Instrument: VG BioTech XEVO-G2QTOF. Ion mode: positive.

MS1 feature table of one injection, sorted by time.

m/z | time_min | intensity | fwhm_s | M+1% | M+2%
650.181 | 5.17 | 4.9e2 | 1 | - | -
1115.326 | 5.17 | 6.1e2 | 2 | - | -
643.200 | 5.17 | 3.3e2 | 2 | - | -
463.171 | 5.17 | 4.2e2 | 2 | 44 | -
1116.309 | 5.17 | 5.0e2 | 1 | - | -
527.179 | 5.17 | 3.9e2 | 1 | - | -
1018.348 | 5.17 | 6.6e2 | 1 | 42 | 10
463.179 | 5.17 | 4.8e2 | 2 | - | -
314.137 | 5.17 | 4.4e2 | 1 | - | -
650.193 | 5.17 | 3.5e2 | 1 | - | -
590.150 | 5.18 | 6.6e2 | 2 | - | -
362.098 | 5.18 | 5.4e2 | 1 | 24 | -
650.176 | 5.18 | 4.6e2 | 3 | - | -
1018.334 | 5.18 | 5.8e2 | 1 | - | -
550.206 | 5.18 | 4.2e2 | 2 | - | -
1019.384 | 5.18 | 3.3e2 | 2 | 19 | -
633.230 | 5.18 | 5.8e2 | 1 | - | -
591.131 | 5.18 | 3.7e2 | 2 | - | -
663.119 | 5.19 | 6.9e2 | 4 | 25 | -
493.179 | 5.19 | 5.4e2 | 3 | - | -
1017.312 | 5.19 | 3.3e2 | 1 | - | -
724.382 | 5.19 | 4.5e2 | 1 | - | -
643.178 | 5.19 | 3.6e2 | 1 | - | -
591.145 | 5.20 | 3.3e2 | 2 | 37 | -
763.121 | 5.20 | 3.4e2 | 2 | - | -
128.953 | 5.22 | 3.4e2 | 2 | - | -
589.149 | 5.23 | 4.9e2 | 1 | - | -
632.235 | 5.23 | 3.3e2 | 2 | - | -
611.176 | 5.23 | 8.6e2 | 1 | - | -
593.161 | 5.23 | 4.1e2 | 1 | - | -
597.202 | 5.24 | 3.3e2 | 1 | - | -
169.977 | 5.24 | 3.8e2 | 1 | - | -
492.179 | 5.24 | 4.3e2 | 1 | - | -
1017.351 | 5.24 | 5.3e2 | 3 | - | -
610.162 | 5.25 | 3.4e2 | 0 | - | -
663.115 | 5.25 | 4.2e2 | 1 | - | -
1018.358 | 5.25 | 4.8e2 | 2 | - | -
1017.331 | 5.25 | 4.0e2 | 1 | - | -
169.974 | 5.25 | 3.3e2 | 1 | - | -
763.280 | 5.26 | 7.9e2 | 1 | - | -
